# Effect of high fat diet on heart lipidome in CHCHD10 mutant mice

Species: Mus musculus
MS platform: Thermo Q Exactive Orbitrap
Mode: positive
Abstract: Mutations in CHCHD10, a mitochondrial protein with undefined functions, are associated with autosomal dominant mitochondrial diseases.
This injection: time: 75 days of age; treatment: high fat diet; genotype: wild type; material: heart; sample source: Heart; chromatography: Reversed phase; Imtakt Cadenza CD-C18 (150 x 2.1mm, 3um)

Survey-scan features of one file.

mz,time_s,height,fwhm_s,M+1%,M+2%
930.8460,1436,7.8e6,10,51,-
898.7839,1437,1.6e9,10,64,21
872.7686,1437,9.2e8,10,62,19
982.8774,1437,4.0e7,10,73,25
968.8623,1437,3.3e7,8,67,21
1000.8295,1437,2.6e7,18,66,-
903.7391,1437,2.5e7,10,68,24
877.7241,1437,1.5e7,10,54,19
954.8460,1437,8.7e6,8,79,-
881.7582,1437,8.2e6,6,82,27
940.8337,1437,7.1e6,10,82,-
974.8142,1438,5.7e7,18,69,-
956.8614,1438,2.4e7,10,73,24
942.8457,1438,2.2e7,8,68,28
992.8619,1441,7.3e6,20,64,-
950.8142,1445,3.8e8,11,65,-
886.7844,1445,3.3e7,8,57,19
860.7688,1445,2.1e7,10,67,23
834.7529,1445,9.3e6,12,52,-
955.7696,1445,9.0e6,11,73,30
924.7990,1447,6.1e8,11,64,-
976.8300,1447,5.9e7,20,69,-
1008.8926,1447,1.6e7,10,63,-
994.8771,1447,1.1e7,12,74,-
1034.9085,1447,8.0e6,11,68,-
929.7545,1448,1.5e7,8,59,-
912.7990,1448,1.2e7,12,70,-
1002.8454,1450,1.5e7,19,81,-
899.8754,1450,9.3e6,6,-,-
829.7968,1452,3.1e8,10,53,16
828.7902,1452,2.0e7,11,-,-
913.8897,1452,1.0e7,10,65,-
570.5464,1452,7.2e6,11,43,-
984.8936,1453,4.2e7,12,73,31
906.7536,1453,1.4e7,13,38,-
883.7729,1453,7.3e6,11,-,-
900.7996,1454,2.0e9,12,62,21
822.7532,1454,6.6e7,11,56,19
970.8775,1454,3.3e7,12,68,-
601.5181,1454,2.5e7,12,51,-
796.7373,1454,1.3e7,12,53,20
901.8954,1454,7.6e6,11,-,-
874.7844,1455,1.7e9,11,62,20
958.8772,1455,4.1e7,11,70,28
575.5023,1455,1.2e7,12,51,-
577.5188,1455,1.0e7,10,43,-
848.7686,1456,3.9e8,12,59,18
944.8622,1458,3.6e7,11,70,-
905.7542,1458,2.4e7,14,-,-
879.7395,1458,2.2e7,12,53,17
932.8604,1458,1.3e7,11,69,28
918.8461,1458,1.0e7,11,-,-
938.8135,1459,8.5e6,20,59,-
926.8142,1461,3.3e8,20,68,-
1010.9082,1461,9.4e6,17,70,-
916.8266,1461,9.1e6,19,-,-
978.8457,1464,7.3e7,11,71,30
888.8000,1464,5.8e7,8,65,20
862.7846,1464,3.3e7,10,68,20
957.7852,1464,8.4e6,11,59,17
952.8298,1465,2.9e8,12,65,-
914.8151,1465,3.2e7,11,68,-
836.7687,1465,1.5e7,8,56,17
1004.8600,1465,1.2e7,19,-,-
931.7702,1465,9.1e6,13,57,-
906.7893,1466,7.0e6,7,-,-
1005.8646,1468,8.2e6,18,-,-
933.8665,1471,8.1e6,10,-,-
902.8150,1472,1.7e9,12,64,22
876.7999,1472,1.7e9,11,61,20
928.8298,1472,3.6e8,13,65,24
946.8774,1472,3.7e7,10,58,22
577.5181,1472,3.5e7,10,40,8
908.8086,1472,1.6e7,11,71,-
882.7539,1472,1.2e7,12,-,-
1012.9244,1472,7.3e6,12,-,-
986.9090,1473,4.0e7,12,70,32
603.5338,1473,3.3e7,11,44,13
850.7843,1474,5.4e8,11,57,18
960.8927,1474,4.2e7,11,68,24
972.8933,1474,3.1e7,12,73,-
920.8609,1474,1.3e7,10,78,18
932.8635,1474,1.1e7,12,-,-
902.9093,1474,9.5e6,11,67,-
876.7289,1474,7.3e6,10,-,-
824.7686,1476,7.5e7,10,61,17
907.7698,1476,2.4e7,16,47,-
934.8766,1476,1.9e7,10,56,23
881.7550,1476,1.8e7,16,-,-
551.5026,1476,8.7e6,10,33,-
882.7954,1476,7.8e6,10,65,-
934.8210,1476,7.5e6,14,68,-
714.6168,1478,1.4e7,10,52,21
910.8202,1482,2.0e7,11,67,-
954.8456,1483,1.1e8,14,62,-
890.8157,1483,4.7e7,11,64,21
980.8613,1483,4.7e7,13,68,-
916.8307,1484,3.5e7,12,69,28
1006.8774,1484,1.2e7,13,74,-
884.8046,1484,1.1e7,11,59,-
